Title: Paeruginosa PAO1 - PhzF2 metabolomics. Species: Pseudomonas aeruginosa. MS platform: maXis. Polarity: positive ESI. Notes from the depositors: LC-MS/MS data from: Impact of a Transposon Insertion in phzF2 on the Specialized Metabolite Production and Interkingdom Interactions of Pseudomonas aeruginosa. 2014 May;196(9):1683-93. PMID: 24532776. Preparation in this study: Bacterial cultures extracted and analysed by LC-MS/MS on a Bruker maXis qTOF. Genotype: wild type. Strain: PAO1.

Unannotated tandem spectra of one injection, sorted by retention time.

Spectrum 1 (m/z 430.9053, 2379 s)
429.3204 999
158.9645 659
429.2615 168
226.9537 105
121.0625 94
90.9807 82
160.9685 82
301.1415 82
249.1758 79
375.2946 79
189.0215 75
227.1818 71
428.2347 71
428.4363 71

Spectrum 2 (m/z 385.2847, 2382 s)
343.2379 999
383.2312 894
314.2085 736

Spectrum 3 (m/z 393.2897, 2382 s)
149.0219 999
184.0752 975
193.1347 595
270.1916 571
287.1617 547
390.2244 547
391.1972 523
172.1296 452

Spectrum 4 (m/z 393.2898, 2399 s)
184.0736 999
281.1751 999
171.0668 954
264.2691 954
150.0186 817
391.1862 636

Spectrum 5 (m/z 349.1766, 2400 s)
119.0881 999
127.0373 740
133.1031 740
179.1363 740
172.1114 703

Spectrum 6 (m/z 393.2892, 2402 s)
149.0226 999
184.0748 699
264.2727 666
327.2083 633
142.9894 533
391.1966 533
391.2574 533

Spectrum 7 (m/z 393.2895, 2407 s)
184.0718 999
149.1403 896
325.2328 723
231.8752 655
264.2628 655
391.2779 655
149.0267 620
281.1762 586
391.1933 586

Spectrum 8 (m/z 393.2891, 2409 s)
149.0238 999
264.2624 956
132.0793 782

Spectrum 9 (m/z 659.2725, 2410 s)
273.2234 999
158.9666 961
492.2559 922
195.1322 845
198.9646 845
656.2702 845
336.9295 807
257.1483 769
511.3505 769
657.4721 769
203.0891 730
235.1538 730
349.0855 730
382.0544 730

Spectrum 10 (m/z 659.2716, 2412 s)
656.5891 999
129.9925 649
657.6163 649
320.8801 574
411.1958 549
194.9936 500
226.9500 500
377.2158 500
489.1819 500
235.1174 475
244.2601 475
309.2055 475
623.4540 475
511.3785 450

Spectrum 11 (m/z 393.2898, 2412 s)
149.0287 999
391.2467 902
184.0786 580
393.2859 548
391.1840 483

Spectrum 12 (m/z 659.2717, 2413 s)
320.8511 999
559.4692 878
656.5874 847
201.1723 817
415.2979 787
462.3455 696
504.3375 696
291.2770 666
336.9184 666
302.3034 636
308.1779 605
233.1759 575
299.0314 575
447.2792 575

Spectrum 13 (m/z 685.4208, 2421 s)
226.9501 999
503.4673 675
512.3804 675
259.1258 621
158.9628 594
266.1798 594
430.9116 567
464.2245 567
615.1647 540
265.9625 513
483.3321 513
682.5510 432
619.5394 405
511.3698 351

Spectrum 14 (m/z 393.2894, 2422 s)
391.1905 999
149.0226 845
150.0229 442
193.1926 442
235.1018 442
378.3437 422
177.0769 403
188.9844 365
264.2718 365
281.1684 365
379.3112 365
125.0015 326

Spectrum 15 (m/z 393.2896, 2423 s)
149.0223 999
184.0759 777
281.1721 666
211.1300 466
391.3215 444
227.2389 422
278.2058 422
327.2299 422

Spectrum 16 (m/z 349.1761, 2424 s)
149.0627 999
193.0824 951

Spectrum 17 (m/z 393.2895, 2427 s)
391.1885 999
149.0223 888
267.1312 666
340.3765 638
391.1560 610
133.1031 555
144.0963 555
329.2542 527

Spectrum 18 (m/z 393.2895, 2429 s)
391.1919 999
149.0249 921
281.1635 684
184.0775 552
133.0824 526
125.0015 500
326.2627 500

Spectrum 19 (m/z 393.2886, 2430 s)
391.1972 999
149.0221 624
264.2696 606
140.0130 446
299.2792 392
184.0720 357
185.0823 339
150.0242 268

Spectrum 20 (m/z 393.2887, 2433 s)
149.0213 999
391.1913 583
327.2441 521
144.9330 458
335.1763 396
357.4082 396
281.1724 292

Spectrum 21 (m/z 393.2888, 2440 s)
281.1786 999
393.2934 940
184.0776 617
293.1807 617
348.1871 588
335.2236 558
149.0263 529

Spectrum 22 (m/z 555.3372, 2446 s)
409.2912 999
357.1892 493
385.2205 450
211.1329 416
410.2954 300
239.1627 266
187.0567 214
258.1793 176
212.1325 154
410.3370 120
553.4703 111
299.0660 107
399.2714 107
522.2490 103

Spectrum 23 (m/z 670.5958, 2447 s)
226.9518 999
265.9613 799
158.9673 690
393.3086 599
511.3750 472
123.0109 454
668.5938 418
117.0876 399
244.9284 399
264.2661 399
404.6893 399
430.9279 381
348.3185 363
392.2973 363

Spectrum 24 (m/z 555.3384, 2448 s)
409.2917 999
211.1300 412
357.1912 401
385.2192 360
410.2988 229
239.1633 180
358.1920 147
187.0545 126
240.1686 85
411.3081 82
147.9987 72
421.2393 72
142.9314 64
273.1852 64

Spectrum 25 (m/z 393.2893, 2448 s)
393.2903 999
184.0746 749
391.1976 645
295.1346 520
201.1075 500
264.2711 458
191.0264 416
262.2592 416
147.1170 395
335.1506 395
391.2548 270

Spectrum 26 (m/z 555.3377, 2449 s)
409.2944 999
357.1895 716
211.1311 611
239.1626 510
410.2921 369
385.2170 243
358.1925 237
212.1367 147
386.2269 135
411.3059 135
187.0631 98
169.0495 80
253.0956 77
552.5768 74

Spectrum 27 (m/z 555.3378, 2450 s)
211.1304 999
409.2915 907
357.1911 713
410.2926 572
187.0578 503
239.1646 177
169.0456 165
411.2988 141
359.2022 137
226.9511 133
385.2222 117
358.1936 113
401.2246 89
48.9505 85

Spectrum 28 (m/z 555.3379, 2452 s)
409.2921 999
357.1892 930
211.1302 909
410.2993 270
239.1624 176
385.2202 176
212.1341 168
187.0572 139
358.1913 98
411.3124 94
150.9741 90
394.2959 90
198.9784 86
552.3088 86

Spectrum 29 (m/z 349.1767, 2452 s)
291.1680 999
347.1666 699

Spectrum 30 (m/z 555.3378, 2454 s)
357.1888 999
409.2934 834
211.1313 473
187.0565 228
410.2960 207
451.2997 207
553.3899 186
386.2213 175
239.1611 165
169.0485 133
135.0068 128
385.2171 128
198.9755 122
212.1330 122

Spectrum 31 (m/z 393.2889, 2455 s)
149.0253 999
391.2002 769
120.9816 615
279.1486 615
315.1498 615
158.9667 589
301.0881 589
262.2498 487
391.2463 461

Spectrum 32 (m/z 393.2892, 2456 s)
149.0243 999
393.2933 999
129.9901 675
215.0892 675
109.0999 567
223.1419 540
287.1483 513
298.2722 513
391.2533 405

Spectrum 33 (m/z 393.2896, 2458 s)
149.0212 999
133.1007 845

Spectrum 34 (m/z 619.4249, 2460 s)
349.2160 999
617.2855 970
186.1308 764
226.9500 676
482.2719 647
485.1178 647
179.1044 617
617.3569 617
617.5568 617
266.9657 587
284.2982 587
357.1491 558
362.9444 558
250.2472 529

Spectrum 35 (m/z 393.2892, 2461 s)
390.2838 999
391.2468 839
297.0991 799
393.2919 759
391.1996 559

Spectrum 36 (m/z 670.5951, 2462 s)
158.9633 999
226.9505 693
430.9077 364
138.0521 294
193.1209 282
255.1529 282
409.3386 270
628.5378 270
162.0525 247
218.1297 247
283.2630 247
294.9391 247
449.3737 247
184.1313 235

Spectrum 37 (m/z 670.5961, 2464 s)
158.9614 999
226.9484 549
362.9207 308
430.9189 250
129.9891 216
668.5610 216
265.9615 208
283.2677 208
137.0056 191
309.1913 175
316.2307 175
400.2375 175
172.1192 166
251.1635 166

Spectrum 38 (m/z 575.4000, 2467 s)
437.2303 999
226.9512 750
320.0825 718
339.2513 656
385.3965 656
573.3837 656
301.2191 625
315.1073 593
495.5882 593
572.3452 593
573.4916 562
438.2481 531

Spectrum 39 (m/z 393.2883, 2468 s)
149.0234 999
227.2089 413
135.1157 396
158.9767 396
190.9030 396
109.1020 362
281.1653 362
391.1991 362
133.0894 344
173.0178 327
175.1139 327
184.0763 293
264.2665 293

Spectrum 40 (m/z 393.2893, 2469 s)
133.1007 999
150.0278 999
312.1946 999
252.0432 908
149.0236 863
158.9689 863

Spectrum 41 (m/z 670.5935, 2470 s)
265.9584 999
226.9532 840
264.2690 666
362.9329 586
512.3622 539
294.9410 492
158.9648 460
221.1442 444
242.9313 428
128.9560 381
176.9525 381
512.3967 381
179.1068 365
608.2105 349

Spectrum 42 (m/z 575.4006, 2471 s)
359.1731 999
129.9968 961
176.0992 922
573.4045 922
226.9539 884
326.3128 884
549.0010 846
327.3229 807
270.2404 769
572.8624 769
573.5228 692
437.2361 653

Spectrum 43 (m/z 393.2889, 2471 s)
184.0691 999
281.1664 933
118.9950 666
391.2878 666
391.1932 500

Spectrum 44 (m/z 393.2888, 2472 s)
391.1927 999
149.0208 709
265.2527 677
251.0436 644
264.2611 516

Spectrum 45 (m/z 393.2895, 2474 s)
149.0238 999
376.2387 884
121.0296 807
363.1902 769
226.9539 730

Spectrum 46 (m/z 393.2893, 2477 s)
149.0229 999
393.2921 804
251.0502 585
322.9242 512
261.1336 487
184.0667 463
391.2032 463

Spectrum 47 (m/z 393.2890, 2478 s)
158.9640 999
393.2912 817
236.2343 590
264.2659 590
281.1823 522
149.0214 454
259.1321 454
331.1764 454
391.1940 454
149.1353 432
161.1349 432
251.0373 432
390.3186 432

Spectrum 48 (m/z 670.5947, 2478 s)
226.9526 999
158.9631 289
362.9288 226
172.0148 187
173.0804 179
311.2574 179
430.9057 179
265.9621 172
273.1838 172
291.2668 172
311.3183 172
129.9876 164
502.8784 164
261.1397 156

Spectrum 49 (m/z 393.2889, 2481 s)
393.2918 999
391.2098 827
109.1165 770
153.0043 770
153.0608 628
149.0241 599
184.0721 599
233.1154 599
326.7373 599
385.1781 571
249.1477 542
350.1491 542
391.1871 371

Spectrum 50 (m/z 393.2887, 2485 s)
251.0473 999
149.0284 657
180.1728 628
184.0715 514
391.1894 400

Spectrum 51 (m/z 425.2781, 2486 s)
149.0454 999
315.1214 906
422.1414 720
309.2758 697
135.1201 581
109.0976 558
253.0480 488
109.0291 465
281.0816 465
313.2213 442
329.1673 442
423.2150 325

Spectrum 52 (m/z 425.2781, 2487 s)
149.0473 999
315.1157 890
146.9771 672
167.1025 636
309.2787 600
133.0479 563
281.1783 418
357.1410 400
149.0187 363
209.1408 363
302.0786 363
316.1256 345
167.0539 327
385.2367 291

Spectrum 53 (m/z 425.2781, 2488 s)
315.1234 999
167.1079 540
133.0480 418
322.1490 347
315.1707 255
146.9797 235
307.1945 235
401.2087 235
189.0228 214
385.2430 214
358.1529 204
423.2130 204
237.2135 194
245.1339 194

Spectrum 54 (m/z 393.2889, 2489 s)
391.1932 999
123.0794 699
251.0425 524
279.1718 500
142.9364 474
379.3118 474

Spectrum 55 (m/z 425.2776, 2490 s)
315.1184 999
133.0504 727
149.0457 666
164.9869 666
338.3511 666
363.2552 606
207.1302 575
355.2127 575
423.2151 545
357.1408 424

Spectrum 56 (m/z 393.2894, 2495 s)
251.0430 999
149.0235 707
226.9513 458

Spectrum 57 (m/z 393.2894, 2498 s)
184.0750 999
125.0039 466
281.1762 466
309.1708 466
373.2565 466
391.1964 444
149.0228 400
252.0521 377
264.2595 377

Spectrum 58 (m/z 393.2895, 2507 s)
391.1978 999
149.0260 894
137.0081 605
105.0343 552
184.0723 526
390.2477 526
145.0406 500
274.0981 500
391.1714 500
251.0491 395

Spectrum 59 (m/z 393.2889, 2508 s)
149.0261 999
391.1893 734
268.2600 469
379.3151 469
177.0187 387
158.9627 367

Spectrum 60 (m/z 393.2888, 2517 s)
391.1898 999
133.1189 933
281.2015 899
149.0215 866
184.0744 833
334.1790 833
393.2882 766
195.0625 733
305.1899 666
373.1938 633
